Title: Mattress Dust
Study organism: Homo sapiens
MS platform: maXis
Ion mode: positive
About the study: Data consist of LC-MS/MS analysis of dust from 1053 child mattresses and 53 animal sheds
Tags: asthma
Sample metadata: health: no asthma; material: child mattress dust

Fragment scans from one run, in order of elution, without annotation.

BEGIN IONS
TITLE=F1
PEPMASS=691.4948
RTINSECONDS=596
691.3674 2
691.4943 100
END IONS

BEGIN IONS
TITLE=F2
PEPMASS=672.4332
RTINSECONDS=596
133.0876 5
166.0882 5
177.1110 6
672.4326 100
END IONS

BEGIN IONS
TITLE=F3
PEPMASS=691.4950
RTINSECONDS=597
691.3596 1
691.4944 100
END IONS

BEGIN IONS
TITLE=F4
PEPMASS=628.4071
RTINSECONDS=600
133.0848 5
144.0760 6
177.1113 5
283.2623 11
628.4064 100
END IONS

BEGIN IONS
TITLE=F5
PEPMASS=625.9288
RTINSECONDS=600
133.0852 100
144.0760 75
177.1105 48
283.2650 63
END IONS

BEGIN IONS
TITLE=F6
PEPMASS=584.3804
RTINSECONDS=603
133.0859 4
144.0743 4
166.0903 5
177.1149 3
188.1016 4
283.2599 5
584.3813 100
END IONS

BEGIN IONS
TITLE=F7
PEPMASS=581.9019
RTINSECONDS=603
133.0866 100
144.0755 83
441.2232 89
END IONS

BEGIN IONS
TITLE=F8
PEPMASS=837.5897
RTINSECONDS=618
837.5905 100
END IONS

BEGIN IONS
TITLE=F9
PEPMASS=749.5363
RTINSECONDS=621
184.0725 6
749.5381 100
END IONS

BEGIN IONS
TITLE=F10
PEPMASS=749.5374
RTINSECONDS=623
184.0737 4
749.5374 100
END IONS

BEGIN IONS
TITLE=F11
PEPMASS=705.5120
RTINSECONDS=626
184.0732 4
705.5096 100
END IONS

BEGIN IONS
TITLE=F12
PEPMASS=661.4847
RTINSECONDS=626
661.3730 2
661.4868 100
END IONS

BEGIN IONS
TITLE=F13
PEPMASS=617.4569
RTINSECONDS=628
617.3268 30
617.4589 100
END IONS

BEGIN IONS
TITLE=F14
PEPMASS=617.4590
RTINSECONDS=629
497.3731 2
617.4596 100
END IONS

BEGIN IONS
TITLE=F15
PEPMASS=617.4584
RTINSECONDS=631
497.3796 4
617.4587 100
END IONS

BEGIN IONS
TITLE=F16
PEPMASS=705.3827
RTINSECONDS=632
184.0751 5
705.3820 100
END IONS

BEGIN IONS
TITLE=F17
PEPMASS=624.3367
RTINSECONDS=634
135.0440 41
161.0962 52
199.0359 17
225.0870 13
291.0976 32
317.1491 26
329.1732 17
467.2152 35
468.2189 10
624.3365 100
END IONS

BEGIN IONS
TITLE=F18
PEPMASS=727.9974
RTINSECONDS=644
117.0935 43
133.0852 69
144.0769 64
166.0886 100
177.1136 92
END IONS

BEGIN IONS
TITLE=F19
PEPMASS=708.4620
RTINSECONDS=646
133.0869 7
144.0755 5
177.1117 6
184.0722 4
708.4618 100
END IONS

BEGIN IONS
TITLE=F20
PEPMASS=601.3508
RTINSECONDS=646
135.0443 39
161.0960 17
189.0523 17
215.1063 100
216.1082 16
256.1087 66
257.1112 22
280.2657 14
295.0971 74
296.0979 16
END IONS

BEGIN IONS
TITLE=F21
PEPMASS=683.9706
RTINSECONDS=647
133.0844 100
166.0917 59
177.1126 82
188.1033 53
210.1142 61
333.1858 53
377.2094 61
421.2401 55
END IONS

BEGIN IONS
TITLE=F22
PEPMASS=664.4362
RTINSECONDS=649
133.0847 4
144.0765 5
166.0894 5
177.1126 3
377.2090 3
664.4361 100
END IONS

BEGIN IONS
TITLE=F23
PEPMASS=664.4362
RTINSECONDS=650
133.0840 4
144.0754 7
166.0905 3
188.1014 3
664.4362 100
END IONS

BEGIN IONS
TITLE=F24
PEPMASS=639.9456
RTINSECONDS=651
133.0857 100
144.0772 70
166.0890 33
177.1119 49
188.1051 28
333.1873 46
377.2097 32
END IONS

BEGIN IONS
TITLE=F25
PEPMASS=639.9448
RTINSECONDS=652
133.0857 100
144.0778 48
166.0877 40
177.1121 74
188.1011 29
221.1377 52
333.1923 31
377.2115 56
421.2390 29
443.2965 32
END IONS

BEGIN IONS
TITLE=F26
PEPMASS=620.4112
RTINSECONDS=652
177.1095 7
377.2218 4
620.4085 100
END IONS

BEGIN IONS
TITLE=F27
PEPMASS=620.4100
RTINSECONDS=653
133.0861 3
144.0758 4
166.0889 5
177.1105 3
188.1009 2
221.1359 2
377.2147 2
569.3018 2
613.3428 1
620.4104 100
END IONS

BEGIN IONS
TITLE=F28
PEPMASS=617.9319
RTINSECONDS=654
133.0856 100
144.0755 91
166.0925 44
177.1119 54
333.1922 43
377.2172 29
421.2338 31
427.3008 33
457.3114 31
615.4485 37
END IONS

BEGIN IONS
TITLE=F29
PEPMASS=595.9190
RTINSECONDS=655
133.0859 100
144.0761 66
166.0889 43
177.1104 85
188.1029 75
221.1409 60
333.1873 62
421.2401 50
END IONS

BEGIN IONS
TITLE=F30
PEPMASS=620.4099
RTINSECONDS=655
166.0881 9
177.1112 7
618.4504 7
620.4092 100
END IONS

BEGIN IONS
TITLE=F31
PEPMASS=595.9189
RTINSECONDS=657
133.0863 100
166.0906 56
221.1414 42
375.1919 61
377.2100 63
END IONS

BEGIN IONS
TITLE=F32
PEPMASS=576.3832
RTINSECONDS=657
133.0862 4
144.0754 8
177.1108 5
188.1054 7
377.2133 4
569.3121 4
576.3826 100
END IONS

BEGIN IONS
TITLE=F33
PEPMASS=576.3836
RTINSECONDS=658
133.0865 6
144.0751 5
166.0917 4
177.1128 3
576.3827 100
END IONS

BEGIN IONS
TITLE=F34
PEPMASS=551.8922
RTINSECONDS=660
133.0862 69
144.0769 30
166.0908 48
177.1132 100
333.1857 38
377.2119 37
END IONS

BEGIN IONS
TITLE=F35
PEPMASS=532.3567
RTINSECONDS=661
133.0866 6
144.0768 3
177.1123 7
395.2188 5
525.2851 4
532.3566 100
END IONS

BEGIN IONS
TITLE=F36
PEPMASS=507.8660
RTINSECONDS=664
133.0857 90
144.0770 95
166.0886 98
177.1139 100
333.1857 93
377.2125 79
421.2407 59
END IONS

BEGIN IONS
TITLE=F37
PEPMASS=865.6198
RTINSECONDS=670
865.6205 100
END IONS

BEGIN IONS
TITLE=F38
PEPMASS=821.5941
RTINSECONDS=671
821.5917 100
END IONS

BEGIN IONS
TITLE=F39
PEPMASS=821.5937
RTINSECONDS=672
821.5939 100
END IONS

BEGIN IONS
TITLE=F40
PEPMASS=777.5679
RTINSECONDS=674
184.0712 2
777.5678 100
END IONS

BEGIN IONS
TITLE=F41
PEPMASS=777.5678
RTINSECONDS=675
777.5681 100
END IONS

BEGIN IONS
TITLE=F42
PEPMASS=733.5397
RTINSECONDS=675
184.0727 2
733.5418 100
END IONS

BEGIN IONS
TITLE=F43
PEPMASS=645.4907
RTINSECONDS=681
645.4916 100
END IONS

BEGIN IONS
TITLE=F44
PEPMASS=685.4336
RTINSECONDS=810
496.2712 4
685.4347 100
END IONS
